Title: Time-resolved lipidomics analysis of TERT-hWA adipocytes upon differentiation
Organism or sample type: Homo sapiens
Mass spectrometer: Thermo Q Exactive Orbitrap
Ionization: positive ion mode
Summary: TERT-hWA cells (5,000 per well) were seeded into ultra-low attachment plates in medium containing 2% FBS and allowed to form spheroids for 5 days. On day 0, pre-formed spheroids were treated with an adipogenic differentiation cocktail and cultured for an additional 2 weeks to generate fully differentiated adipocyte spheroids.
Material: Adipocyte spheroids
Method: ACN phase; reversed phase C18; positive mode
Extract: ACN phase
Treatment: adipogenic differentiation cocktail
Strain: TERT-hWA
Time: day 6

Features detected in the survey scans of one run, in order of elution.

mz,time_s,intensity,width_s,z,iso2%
408.918,613,3.8e4,14,-,-
337.235,613,3.7e4,14,-,-
309.167,613,3.5e4,22,-,-
271.115,615,6.5e4,302,-,-
293.173,615,4.5e4,300,-,-
369.189,615,3.7e4,22,-,-
332.999,615,3.3e4,22,-,-
334.223,618,6.6e4,974,-,-
576.500,618,3.7e4,11,-,-
553.422,621,6.9e4,35,-,-
306.191,621,5.3e4,340,-,-
299.258,621,4.3e4,198,-,-
258.170,623,4.4e4,19,-,-
557.446,623,3.9e4,193,-,-
273.139,623,3.8e4,22,-,-
685.551,626,1.5e5,65,1,-
705.238,626,7.3e4,19,-,-
615.488,626,6.0e4,267,-,-
404.264,626,3.8e4,46,-,-
1151.896,629,1.5e5,14,2,-
753.724,629,1.5e5,27,-,-
531.441,629,9.8e4,35,-,-
859.561,629,9.5e4,16,-,-
1115.531,629,8.7e4,30,-,-
1037.517,629,8.0e4,27,-,-
873.568,629,7.7e4,19,-,-
400.233,629,4.4e4,113,-,-
901.541,632,1.3e5,27,1,-
810.088,632,1.3e5,16,-,-
742.537,632,1.2e5,41,-,-
969.530,632,9.7e4,27,1,-
794.568,632,9.6e4,41,-,-
764.101,632,9.5e4,16,-,-
877.575,632,8.4e4,27,2,-
844.080,632,7.4e4,14,-,-
490.425,632,7.4e4,14,-,-
832.583,632,6.6e4,33,-,-
912.068,632,6.4e4,14,-,-
788.553,632,4.7e4,11,-,-
276.181,632,4.3e4,166,-,-
895.547,634,1.1e5,25,1,-
765.567,634,8.8e4,16,-,-
293.196,634,5.5e4,256,-,-
1185.889,634,5.5e4,11,-,-
295.152,634,4.7e4,275,-,-
1105.503,634,4.6e4,16,-,-
928.560,634,4.5e4,14,-,-
768.549,637,1.5e5,27,-,-
492.442,637,8.2e4,11,-,-
796.587,637,7.6e4,44,-,-
753.848,640,1.3e5,25,-,-
710.560,640,1.1e5,11,-,-
393.288,640,7.3e4,116,-,-
411.172,640,5.8e4,119,-,-
313.236,640,4.1e4,214,-,-
774.254,643,1.3e5,14,-,-
700.528,643,8.7e4,30,-,-
768.489,643,7.3e4,14,-,-
364.233,643,5.1e4,366,-,-
812.541,645,1.1e5,22,1,-
690.543,645,9.3e4,27,-,-
772.526,645,8.9e4,22,-,-
739.228,645,8.0e4,25,-,-
767.627,645,4.9e4,19,-,-
824.523,648,1.2e5,11,-,-
777.566,648,1.1e5,16,-,-
685.497,648,1.0e5,14,-,-
663.379,648,8.4e4,11,-,-
708.428,648,7.7e4,11,-,-
320.243,648,4.1e4,32,-,-
753.423,651,1.3e5,11,1,-
796.526,651,9.8e4,14,-,-
702.536,651,4.6e4,32,-,-
253.216,651,4.4e4,41,-,-
453.326,654,1.1e5,1904,-,-
742.575,654,1.1e5,41,-,-
798.600,654,7.3e4,57,-,-
304.212,654,4.9e4,774,-,-
630.805,654,4.4e4,19,-,-
283.175,654,3.7e4,16,-,-
585.449,656,1.0e5,16,1,-
608.525,656,8.0e4,35,-,-
719.577,656,7.5e4,30,-,-
580.494,656,6.4e4,14,-,-
312.253,656,4.6e4,164,-,-
306.191,656,4.4e4,96,-,-
480.354,656,4.3e4,85,-,-
834.600,659,1.0e5,30,1,-
494.830,659,7.0e4,351,-,-
668.619,659,6.0e4,27,-,-
489.395,659,6.0e4,14,-,-
670.152,659,5.8e4,11,-,-
974.815,659,5.6e4,22,-,-
270.316,659,4.4e4,30,-,-
769.557,662,6.6e4,35,-,-
692.559,662,5.6e4,27,-,-
422.385,664,3.8e4,45,-,-
792.555,667,6.5e4,11,-,-
350.218,667,4.9e4,434,-,-
752.791,667,4.2e4,19,-,-
330.170,670,4.5e4,19,-,-
352.103,670,3.8e4,24,-,-
390.249,673,3.9e4,21,-,-
281.165,673,3.9e4,41,-,-
560.472,675,1.1e5,13,-,-
576.557,675,5.5e4,19,-,-
257.136,675,3.9e4,27,-,-
560.424,675,3.3e4,27,-,-
876.570,678,1.2e5,32,1,-
760.658,678,1.1e5,29,1,-
518.515,678,7.2e4,16,-,-
553.370,678,5.9e4,11,-,-
986.530,678,5.2e4,19,-,-
730.575,678,4.6e4,37,-,-
772.527,678,4.2e4,13,-,-
766.536,681,9.8e4,19,1,-
918.543,681,7.4e4,27,-,-
798.541,681,6.6e4,19,-,-
840.526,681,4.9e4,16,-,-
450.322,681,4.2e4,37,-,-
327.382,681,3.8e4,16,-,-
373.070,681,3.7e4,40,-,-
360.237,681,3.6e4,19,-,-
760.514,683,9.7e4,29,1,67
832.584,683,6.0e4,24,-,-
258.170,683,4.4e4,59,-,-
300.254,683,4.4e4,29,-,-
760.529,686,9.7e4,27,-,-
444.287,686,4.0e4,21,-,-
688.524,686,3.8e4,24,-,-
740.522,688,1.2e5,19,1,-
824.537,688,6.5e4,24,-,-
726.543,688,5.3e4,13,-,-
265.143,688,3.5e4,29,-,-
790.533,691,1.1e5,13,-,-
692.523,691,6.4e4,11,-,-
311.184,696,3.7e4,35,-,-
750.560,699,6.6e4,53,-,-
738.624,699,6.1e4,11,-,-
320.244,699,3.8e4,19,-,-
333.000,699,3.2e4,21,-,-
415.186,704,5.1e4,16,-,-
381.189,704,4.0e4,48,-,-
316.248,704,3.6e4,48,-,-
776.560,707,8.3e4,13,-,-
803.544,707,3.1e4,16,-,-
726.544,710,9.0e4,13,-,-
562.818,710,5.5e4,324,-,-
373.140,710,4.6e4,171,-,-
402.825,710,3.5e4,21,-,-
344.035,710,3.4e4,40,-,-
748.586,712,1.2e5,56,1,-
393.288,712,4.2e4,19,-,-
1096.047,715,1.5e5,11,1,-
949.796,715,9.3e4,16,1,-
596.610,715,8.6e4,16,-,-
330.264,715,3.9e4,24,-,-
276.879,715,3.7e4,45,-,-
708.821,718,5.7e4,278,-,-
360.311,718,4.5e4,123,-,-
390.249,718,4.2e4,129,-,-
295.116,718,4.2e4,126,-,-
776.807,718,4.1e4,83,-,-
259.152,718,4.1e4,56,-,-
360.237,718,3.9e4,27,-,-
627.217,718,3.9e4,56,-,-
389.346,718,3.7e4,72,-,-
685.265,720,7.4e4,11,-,-
838.633,720,6.5e4,64,-,-
630.806,720,5.7e4,220,-,-
297.131,720,3.8e4,81,-,-
536.803,720,3.6e4,37,-,-
532.531,723,7.5e4,19,-,-
640.835,723,6.0e4,311,-,-
468.815,723,4.5e4,59,-,-
276.181,723,4.5e4,134,-,-
728.560,726,9.2e4,19,-,-
770.606,726,6.4e4,48,-,-
276.119,726,4.7e4,271,-,-
766.576,726,4.0e4,27,-,-
257.100,726,3.9e4,35,-,-
431.238,728,4.3e4,83,-,-
302.233,728,3.7e4,35,-,-
774.544,731,1.3e5,16,1,-
474.489,731,5.9e4,19,-,-
415.186,731,4.7e4,83,-,-
284.186,731,4.2e4,161,-,-
778.575,734,1.2e5,16,1,-
724.526,734,7.0e4,13,-,-
796.525,734,6.4e4,11,-,-
770.569,734,4.7e4,13,-,-
724.490,736,9.8e4,11,-,-
322.295,736,3.8e4,61,-,-
404.265,736,3.7e4,24,-,-
641.512,739,1.2e5,16,-,-
316.212,739,5.4e4,617,-,-
409.234,739,3.7e4,16,-,-
294.264,739,3.4e4,38,-,-
276.879,739,3.4e4,16,-,-
636.557,742,8.5e4,13,-,-
